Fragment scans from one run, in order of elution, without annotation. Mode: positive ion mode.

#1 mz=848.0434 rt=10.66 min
263.234 <231>
548.477 <999>
549.476 <833>
550.480 <889>
574.480 <438>
574.503 <681>
575.512 <227>
576.505 <626>
576.515 <228>
602.517 <233>
662.602 <732>
830.737 <615>

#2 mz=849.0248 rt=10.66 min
239.235 <40>
549.480 <272>
551.500 <221>
575.500 <999>
577.514 <324>

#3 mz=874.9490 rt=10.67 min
263.239 <40>
575.500 <999>
577.517 <660>
601.514 <867>
603.529 <197>
689.643 <295>
855.746 <51>
857.755 <141>

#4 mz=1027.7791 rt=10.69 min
116.971 <74>
195.036 <999>
603.525 <71>
881.756 <82>
967.770 <64>
1010.719 <146>
1027.783 <978>

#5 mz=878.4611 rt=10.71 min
575.500 <147>
576.503 <326>
577.514 <540>
578.518 <999>
579.525 <306>
580.533 <234>
581.535 <48>
603.530 <347>
604.533 <871>
605.538 <204>
606.548 <45>

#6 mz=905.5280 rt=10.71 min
601.515 <54>
602.517 <218>
603.525 <466>
604.533 <815>
605.537 <999>
606.544 <366>
607.552 <232>
608.555 <43>
887.791 <78>

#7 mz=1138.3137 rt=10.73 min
195.036 <26>
253.086 <85>
281.051 <87>
341.015 <50>
355.067 <300>
356.071 <67>
371.099 <272>
372.101 <62>
429.085 <154>
430.086 <84>
431.081 <29>
445.118 <190>
446.115 <42>
502.286 <35>
503.105 <69>
752.545 <31>
1120.009 <132>
1138.312 <999>

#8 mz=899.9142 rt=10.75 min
265.251 <60>
563.502 <63>
575.502 <224>
577.512 <482>
589.517 <298>
591.532 <945>
593.537 <162>
599.494 <236>
600.500 <284>
601.522 <343>
602.520 <626>
603.533 <999>
605.538 <148>
617.546 <566>
619.558 <152>
864.719 <73>
882.759 <320>
890.792 <169>

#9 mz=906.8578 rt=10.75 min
59.063 <278>
265.251 <46>
575.498 <58>
577.516 <66>
601.513 <221>
602.517 <90>
603.525 <494>
604.524 <536>
605.537 <999>
606.540 <811>
607.547 <618>
608.553 <311>
609.557 <144>
629.543 <45>
889.800 <148>
902.818 <40>

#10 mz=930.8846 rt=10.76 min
600.501 <85>
601.511 <291>
602.518 <498>
603.523 <559>
604.533 <224>
605.538 <241>
606.550 <56>
607.551 <59>
628.533 <114>
629.542 <336>
630.549 <731>
631.554 <999>
632.565 <524>
633.568 <632>
895.796 <56>
913.805 <501>
927.838 <41>

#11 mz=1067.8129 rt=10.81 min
116.970 <35>
195.035 <748>
883.774 <99>
884.799 <31>
909.776 <119>
1050.010 <43>
1067.807 <999>

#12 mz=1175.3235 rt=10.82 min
281.048 <54>
341.016 <70>
355.069 <281>
356.071 <59>
371.099 <265>
372.097 <59>
429.084 <159>
430.084 <63>
445.117 <140>
446.118 <38>
503.105 <36>
519.135 <37>
575.499 <56>
730.562 <64>
877.724 <74>
1157.031 <132>
1158.056 <38>
1175.322 <999>

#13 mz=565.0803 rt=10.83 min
116.968 <43>
195.037 <250>
310.999 <118>
329.006 <155>
371.053 <999>
565.074 <88>

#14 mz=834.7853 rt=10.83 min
535.504 <197>
537.519 <999>
561.518 <812>
563.534 <188>
575.497 <290>
577.512 <67>
817.751 <145>
834.782 <672>

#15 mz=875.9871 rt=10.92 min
575.498 <506>
576.502 <999>
577.517 <394>
578.518 <596>
579.529 <334>
601.512 <311>
602.516 <738>
603.525 <130>
604.534 <254>
690.641 <406>
858.748 <181>
858.784 <59>
873.020 <47>

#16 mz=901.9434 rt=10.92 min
601.514 <458>
602.516 <999>
603.529 <234>
604.534 <513>
884.766 <144>

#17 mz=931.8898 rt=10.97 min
601.515 <233>
602.518 <420>
603.531 <280>
604.534 <501>
605.547 <56>
606.548 <111>
629.546 <142>
630.548 <330>
631.562 <478>
632.565 <999>
633.577 <256>
634.580 <547>
658.579 <50>
914.819 <185>

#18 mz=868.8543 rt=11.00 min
579.531 <272>
580.535 <906>
581.538 <999>

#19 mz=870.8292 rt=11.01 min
573.484 <70>
575.507 <25>
579.524 <61>
580.532 <190>
581.538 <394>
582.540 <455>
583.545 <270>
599.490 <43>
685.604 <49>
853.746 <22>
868.763 <23>
870.818 <999>

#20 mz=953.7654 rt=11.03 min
868.783 <59>
871.761 <999>
953.770 <586>

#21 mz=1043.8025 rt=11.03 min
195.037 <751>
871.767 <49>
879.735 <56>
881.727 <43>
885.783 <58>
885.817 <43>
948.630 <39>
961.764 <36>
961.817 <201>
962.664 <38>
1008.717 <40>
1043.798 <999>

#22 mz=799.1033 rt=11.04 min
217.017 <558>
393.041 <47>
411.045 <999>
605.074 <329>
799.098 <167>

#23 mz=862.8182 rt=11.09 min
561.522 <135>
563.535 <740>
565.550 <779>
575.501 <130>
577.529 <94>
589.554 <651>
591.566 <120>
603.529 <127>
677.635 <49>
845.782 <168>
862.812 <999>

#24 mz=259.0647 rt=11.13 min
180.982 <58>
217.020 <158>
218.025 <253>
259.064 <999>

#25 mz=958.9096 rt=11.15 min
575.500 <290>
601.515 <253>
603.532 <461>
629.548 <75>
631.563 <273>
657.577 <148>
659.594 <999>
661.610 <491>
685.610 <294>
687.624 <87>
941.849 <147>

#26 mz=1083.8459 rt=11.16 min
116.966 <51>
195.036 <948>
911.789 <147>
925.807 <159>
938.800 <56>
963.833 <79>
1083.841 <999>

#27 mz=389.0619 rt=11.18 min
116.968 <336>
134.979 <47>
195.036 <999>
371.054 <203>
389.063 <83>

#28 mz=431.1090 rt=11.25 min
116.967 <204>
195.034 <859>
237.083 <999>
431.106 <45>

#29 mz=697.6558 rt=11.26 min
59.064 <248>
59.085 <21>
582.545 <66>
599.489 <212>
599.505 <45>
697.651 <999>

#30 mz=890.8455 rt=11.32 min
565.548 <29>
575.500 <122>
589.549 <121>
591.565 <706>
593.581 <627>
603.527 <99>
617.583 <372>
619.597 <126>
803.541 <34>
873.822 <145>
890.840 <999>

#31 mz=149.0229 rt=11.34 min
62.928 <139>
62.933 <46>
62.941 <46>
62.982 <232>
65.041 <567>
105.031 <931>
107.966 <122>
121.025 <999>
149.020 <644>

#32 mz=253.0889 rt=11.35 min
59.063 <369>
116.968 <709>
134.979 <57>
195.035 <999>
253.088 <121>

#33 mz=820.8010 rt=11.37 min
521.441 <126>
521.525 <338>
523.468 <430>
547.468 <792>
547.544 <364>
549.483 <891>
549.549 <273>
551.494 <71>
561.572 <71>
563.577 <149>
575.499 <780>
575.569 <199>
577.513 <90>
577.586 <139>
635.577 <177>
762.587 <236>
785.792 <148>
820.794 <999>

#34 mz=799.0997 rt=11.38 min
217.017 <639>
411.044 <999>
605.069 <388>
799.096 <148>

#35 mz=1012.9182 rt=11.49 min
573.485 <10>
599.502 <43>
601.514 <92>
603.526 <9>
627.528 <15>
629.535 <14>
685.613 <12>
687.623 <10>
713.637 <127>
715.651 <195>
741.661 <8>
927.827 <9>
991.865 <11>
995.887 <64>
1012.915 <999>

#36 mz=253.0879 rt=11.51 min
59.063 <368>
116.968 <739>
134.979 <56>
195.035 <999>
253.088 <102>

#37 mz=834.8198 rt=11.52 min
184.079 <51>
257.243 <50>
519.511 <93>
533.518 <87>
535.542 <462>
561.551 <773>
563.511 <89>
563.573 <420>
589.591 <84>
649.511 <128>
747.460 <86>
747.492 <155>
799.842 <107>
817.834 <162>
834.817 <999>

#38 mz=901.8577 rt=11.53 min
600.495 <58>
601.515 <461>
602.518 <999>
603.529 <210>
604.535 <543>
884.750 <77>
884.777 <151>

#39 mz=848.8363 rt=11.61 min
549.483 <386>
549.556 <377>
551.500 <262>
561.561 <41>
575.499 <999>
575.573 <373>
577.515 <388>
577.586 <145>
589.585 <45>
603.529 <74>
663.622 <107>
848.837 <492>

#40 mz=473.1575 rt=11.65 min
116.969 <187>
134.977 <67>
195.035 <859>
237.082 <999>
279.090 <224>
288.898 <47>
390.972 <43>
473.153 <98>

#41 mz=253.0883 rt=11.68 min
59.063 <374>
116.968 <762>
134.979 <61>
195.036 <999>
253.088 <118>

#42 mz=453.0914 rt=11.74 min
217.016 <326>
259.064 <999>
453.091 <317>

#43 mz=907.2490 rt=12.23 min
221.083 <30>
281.048 <12>
341.018 <22>
355.066 <78>
356.070 <40>
429.083 <107>
430.088 <80>
504.100 <11>
604.529 <12>
605.542 <61>
606.543 <80>
606.632 <15>
607.558 <59>
632.641 <16>
652.135 <13>
846.839 <22>
846.958 <15>
907.252 <999>

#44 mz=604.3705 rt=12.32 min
177.127 <643>
207.102 <700>
217.017 <95>
219.142 <96>
259.066 <125>
263.162 <999>
410.080 <125>
410.171 <92>
411.034 <145>
439.974 <170>
441.316 <123>
441.983 <150>
463.976 <98>
475.232 <608>
478.007 <113>
499.932 <101>
531.267 <164>
559.997 <123>

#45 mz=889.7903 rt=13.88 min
59.064 <84>
217.014 <18>
602.529 <18>
603.526 <25>
604.534 <19>
704.645 <63>
704.668 <53>
771.537 <28>
785.422 <49>
802.537 <60>
802.555 <36>
807.497 <21>
809.744 <21>
820.379 <29>
829.434 <65>
829.497 <40>
829.703 <29>
889.786 <999>

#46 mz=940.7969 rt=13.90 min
745.535 <64>
746.477 <70>
853.571 <178>
855.730 <178>
858.560 <69>
858.732 <137>
858.760 <103>
860.938 <110>
880.522 <111>
880.598 <111>
880.642 <160>
880.697 <56>
880.842 <125>
882.486 <104>
896.495 <183>
905.462 <56>
909.458 <57>
940.799 <999>

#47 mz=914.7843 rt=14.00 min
59.063 <27>
769.469 <37>
827.561 <67>
854.566 <54>
914.796 <999>

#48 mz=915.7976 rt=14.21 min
59.062 <66>
195.034 <14>
253.088 <18>
721.496 <116>
721.559 <12>
915.801 <999>

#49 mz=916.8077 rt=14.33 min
59.063 <62>
253.091 <37>
722.471 <48>
722.501 <116>
821.478 <36>
829.559 <254>
834.678 <12>
839.466 <18>
839.494 <37>
851.517 <55>
856.479 <43>
856.514 <111>
881.554 <19>
899.531 <13>
916.810 <999>

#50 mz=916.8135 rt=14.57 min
59.064 <80>
195.034 <12>
253.090 <27>
722.484 <10>
722.519 <64>
821.470 <41>
829.530 <23>
829.566 <194>
839.463 <10>
839.487 <46>
851.503 <62>
856.491 <41>
856.525 <10>
881.561 <42>
916.809 <999>

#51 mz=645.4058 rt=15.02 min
59.063 <81>
195.032 <27>
217.019 <28>
228.981 <42>
238.996 <22>
253.089 <27>
433.019 <20>
450.979 <164>
451.068 <23>
480.962 <42>
481.017 <26>
557.062 <23>
558.997 <51>
559.027 <23>
584.954 <23>
626.980 <39>
627.002 <142>
645.405 <999>

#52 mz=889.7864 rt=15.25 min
59.063 <79>
704.662 <168>
802.535 <48>
829.523 <18>
889.785 <999>

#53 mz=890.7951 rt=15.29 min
59.064 <46>
587.548 <25>
591.521 <38>
603.531 <26>
803.540 <534>
830.787 <30>
890.788 <999>

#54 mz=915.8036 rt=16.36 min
59.063 <30>
195.035 <13>
253.089 <28>
721.500 <126>
721.560 <10>
857.488 <11>
915.802 <999>

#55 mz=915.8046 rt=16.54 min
59.064 <87>
195.035 <19>
253.087 <51>
721.462 <39>
721.499 <192>
828.535 <12>
915.803 <999>

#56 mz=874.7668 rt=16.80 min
575.500 <120>
577.516 <71>
601.514 <79>
689.640 <999>
874.776 <399>

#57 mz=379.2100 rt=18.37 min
149.024 <62>
154.932 <64>
172.942 <128>
196.943 <52>
214.953 <999>
216.949 <46>
232.964 <197>
256.964 <244>
257.000 <87>
258.940 <130>
258.963 <101>
274.976 <75>
275.011 <84>
276.951 <43>
298.951 <63>
318.939 <53>
318.997 <115>

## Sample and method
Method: positive ion mode
Run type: pooled QC
Data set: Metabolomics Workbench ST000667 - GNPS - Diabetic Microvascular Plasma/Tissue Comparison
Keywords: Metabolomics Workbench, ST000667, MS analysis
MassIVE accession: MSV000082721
